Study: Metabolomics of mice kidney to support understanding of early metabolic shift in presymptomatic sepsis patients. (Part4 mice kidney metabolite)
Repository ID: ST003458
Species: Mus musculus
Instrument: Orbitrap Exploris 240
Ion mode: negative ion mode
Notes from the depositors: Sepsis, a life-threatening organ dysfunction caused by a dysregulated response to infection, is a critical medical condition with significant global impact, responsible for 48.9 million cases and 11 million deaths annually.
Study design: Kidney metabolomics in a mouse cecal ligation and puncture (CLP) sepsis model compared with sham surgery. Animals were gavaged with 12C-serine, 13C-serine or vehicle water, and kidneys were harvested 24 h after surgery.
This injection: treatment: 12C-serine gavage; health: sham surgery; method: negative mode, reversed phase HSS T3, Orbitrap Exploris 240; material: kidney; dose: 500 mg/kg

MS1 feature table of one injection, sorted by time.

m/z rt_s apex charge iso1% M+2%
371.958 470 1.3e5 - - -
363.924 470 1.3e5 - - -
370.003 470 1.1e5 - - -
239.060 470 5.7e4 - - -
98.939 471 1.8e5 - - -
229.145 471 1.3e5 - - -
385.163 471 7.6e4 - - -
174.951 471 6.2e4 - - -
198.932 471 5.9e4 - - -
222.841 471 5.4e4 - - -
355.158 471 5.1e4 - - -
315.229 472 8.2e4 - - -
384.935 473 7.6e4 - - -
294.953 473 5.3e4 - - -
258.916 474 3.1e5 - - -
315.181 474 1.0e5 - - -
420.250 475 1.5e5 - - -
437.240 475 8.6e4 - - -
316.875 475 6.8e4 - - -
411.881 475 6.3e4 - - -
582.881 475 4.8e4 - - -
601.762 475 6.0e4 - - -
131.935 476 4.5e4 - - -
396.891 477 9.1e4 - - -
407.169 478 1.4e5 - - -
223.134 478 8.6e4 - - -
530.866 478 7.5e4 - - -
428.070 478 2.1e5 1 18 -
438.098 478 1.8e5 - - -
418.041 478 1.3e5 - - -
239.067 478 1.1e5 - - -
180.067 478 5.9e4 - - -
220.896 478 4.9e4 - - -
435.206 479 1.0e5 - - -
340.854 479 9.5e4 - - -
488.828 479 8.2e4 - - -
146.931 479 5.8e4 - - -
571.321 479 5.6e4 - - -
237.126 480 1.2e5 - - -
316.948 480 1.2e5 - - -
191.932 480 4.7e4 - - -
239.129 481 2.7e5 - - -
195.139 481 1.2e5 - - -
473.836 481 5.6e4 - - -
136.892 481 4.8e4 - - -
309.172 481 4.5e4 - - -
331.249 482 2.6e5 - - -
473.996 482 1.3e5 - - -
540.821 482 1.7e5 - - -
463.967 482 5.4e4 - - -
260.917 482 4.7e4 - - -
429.988 483 2.2e5 - - -
243.160 483 1.7e5 - - -
419.959 483 1.5e5 - - -
194.082 483 7.9e4 - - -
421.956 483 5.9e4 - - -
548.798 484 4.6e4 - - -
487.994 485 6.9e4 - - -
435.206 485 6.3e4 - - -
601.323 486 1.2e5 - - -
194.924 486 6.2e4 - - -
511.828 486 5.0e4 - - -
390.044 486 2.7e5 - - -
334.010 486 1.4e5 - - -
219.951 486 8.7e4 - - -
382.012 486 7.9e4 - - -
686.752 486 6.2e4 - - -
101.981 486 4.5e4 - - -
380.015 487 2.2e5 - - -
346.054 487 1.6e5 - - -
344.038 487 1.2e5 - - -
336.026 487 1.1e5 - - -
362.049 487 8.7e4 - - -
369.986 487 7.4e4 - - -
394.085 487 5.8e4 - - -
457.311 488 1.1e5 - - -
227.165 488 1.1e5 - - -
492.195 488 6.6e4 - - -
411.305 488 2.0e5 - - -
242.944 488 2.0e5 - - -
622.761 489 5.2e4 - - -
462.805 490 7.3e4 - - -
371.901 490 9.9e4 - - -
426.829 490 5.0e4 - - -
223.902 491 8.9e4 - - -
476.776 492 1.2e5 - - -
328.904 492 8.5e4 - - -
295.137 492 5.7e4 - - -
288.937 492 4.9e4 - - -
207.968 493 5.4e4 - - -
242.082 493 5.3e4 - - -
143.932 493 4.7e4 - - -
724.702 493 4.7e4 - - -
747.692 493 4.7e4 - - -
194.082 494 3.2e5 - - -
328.828 494 7.6e4 - - -
482.790 494 7.5e4 - - -
223.900 495 9.4e4 - - -
494.790 495 7.6e4 - - -
275.906 495 5.4e4 - - -
338.859 495 2.5e5 - - -
378.918 495 1.2e5 - - -
322.879 495 8.8e4 - - -
153.900 495 6.6e4 - - -
660.824 495 5.5e4 - - -
207.919 496 1.2e5 - - -
523.774 496 6.5e4 - - -
189.858 496 5.0e4 - - -
237.931 496 5.0e4 - - -
470.979 497 2.8e5 1 25 -
456.005 497 1.6e5 - - -
525.988 497 1.5e5 - - -
437.943 497 1.0e5 - - -
792.690 497 8.8e4 1 39 -
444.022 497 7.3e4 - - -
534.781 497 5.4e4 - - -
502.008 497 5.1e4 - - -
212.921 497 4.9e4 - - -
429.048 497 4.8e4 - - -
471.837 497 5.7e4 - - -
358.841 497 4.7e4 - - -
393.894 497 4.7e4 - - -
474.834 498 1.2e5 - - -
257.176 498 5.9e4 - - -
141.913 498 4.8e4 - - -
608.809 499 9.9e4 - - -
271.929 499 7.4e4 - - -
222.950 499 7.6e4 - - -
362.941 500 7.1e4 - - -
470.838 500 5.1e4 - - -
554.719 500 4.7e4 - - -
458.862 500 4.6e4 - - -
123.902 501 2.0e5 - - -
214.867 501 1.6e5 - - -
253.919 501 1.5e5 - - -
238.937 501 1.3e5 - - -
182.897 501 1.1e5 - - -
219.951 501 9.2e4 - - -
334.864 501 8.7e4 - - -
542.822 501 8.6e4 - - -
146.935 501 5.5e4 - - -
484.834 501 5.0e4 - - -
102.949 501 3.1e5 - - -
320.886 501 2.6e5 - - -
618.763 501 1.3e5 - - -
592.836 501 7.4e4 - - -
174.908 501 6.1e4 - - -
536.805 501 5.5e4 - - -
250.884 501 4.6e4 - - -
303.913 502 1.4e5 - - -
534.804 502 1.0e5 - - -
252.916 503 1.6e5 - - -
223.901 503 1.1e5 - - -
524.849 503 1.0e5 - - -
245.887 503 6.9e4 - - -
88.933 503 6.4e4 - - -
219.845 503 5.4e4 - - -
624.754 503 4.8e4 - - -
197.902 503 4.8e4 - - -
248.904 503 2.7e5 - - -
456.861 503 1.3e5 - - -
163.929 503 8.0e4 - - -
242.887 503 7.9e4 - - -
229.874 503 7.7e4 - - -
453.787 504 6.5e4 - - -
274.859 504 4.8e4 - - -
343.260 505 2.9e5 1 19 -
602.792 505 6.8e4 - - -
106.944 505 5.4e4 - - -
437.222 505 5.0e4 - - -
205.014 505 4.6e4 - - -
203.886 505 2.4e5 - - -
169.925 506 2.1e5 - - -
328.213 506 1.6e5 - - -
286.052 506 1.2e5 - - -
271.874 506 5.7e4 - - -
175.961 506 5.4e4 - - -
93.909 506 4.7e4 - - -
604.792 507 4.8e4 - - -
462.878 507 1.2e5 - - -
514.893 507 6.3e4 - - -
237.873 507 6.3e4 - - -
670.779 507 5.6e4 - - -
297.827 507 4.9e4 - - -
195.874 507 4.7e4 - - -
189.932 508 9.4e4 - - -
172.868 508 9.3e4 - - -
226.966 508 8.4e4 - - -
466.816 508 6.2e4 - - -
508.875 508 5.5e4 - - -
688.752 508 5.4e4 - - -
271.893 508 5.0e4 - - -
114.918 509 9.6e4 - - -
304.908 509 8.5e4 - - -
299.234 509 8.2e4 - - -
239.903 509 7.4e4 - - -
586.818 509 5.5e4 - - -
163.847 509 1.4e5 - - -
193.877 509 1.3e5 - - -
223.901 509 1.0e5 - - -
